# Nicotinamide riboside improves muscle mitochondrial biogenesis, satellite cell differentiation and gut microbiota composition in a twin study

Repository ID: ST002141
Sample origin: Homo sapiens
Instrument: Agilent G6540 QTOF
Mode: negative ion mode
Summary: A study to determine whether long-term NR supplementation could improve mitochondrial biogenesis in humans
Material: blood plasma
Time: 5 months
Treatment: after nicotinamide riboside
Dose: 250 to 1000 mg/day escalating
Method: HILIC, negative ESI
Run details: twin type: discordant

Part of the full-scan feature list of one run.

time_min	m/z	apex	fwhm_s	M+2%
0.41	760.995	9.3e2	4	-
0.43	897.008	9.1e2	25	-
0.44	691.002	1.3e3	7	-
0.44	853.001	1.3e3	10	-
0.44	739.004	1.2e3	50	-
0.44	703.007	1.1e3	23	-
0.44	879.009	1.1e3	39	-
0.44	787.005	1.0e3	27	-
0.44	869.001	9.3e2	9	-
0.44	278.994	9.2e2	4	-
0.45	629.000	1.3e3	44	-
0.45	635.001	1.3e3	20	-
0.45	721.002	1.3e3	44	-
0.45	677.002	1.2e3	31	-
0.45	669.005	1.2e3	17	-
0.45	769.005	1.2e3	20	-
0.45	240.987	1.2e3	5	-
0.45	805.004	1.2e3	32	-
0.45	747.003	1.1e3	29	-
0.45	799.003	1.1e3	18	-
0.45	939.008	1.1e3	11	-
0.45	861.007	1.1e3	31	-
0.45	835.010	1.1e3	10	-
0.45	913.012	1.1e3	21	-
0.45	256.985	1.1e3	6	-
0.45	789.004	1.1e3	28	-
0.45	901.012	1.1e3	9	-
0.45	168.990	1.1e3	7	-
0.45	899.009	1.0e3	45	-
0.45	851.000	1.0e3	5	-
0.45	843.006	9.8e2	39	-
0.45	959.014	9.8e2	9	-
0.45	909.007	9.7e2	10	-
0.45	857.003	9.3e2	15	-
0.45	941.011	9.1e2	16	-
0.45	931.006	8.8e2	32	-
0.45	879.002	8.6e2	9	-
0.45	985.010	8.5e2	13	-
0.45	1001.013	8.2e2	23	-
0.46	781.003	1.3e3	28	-
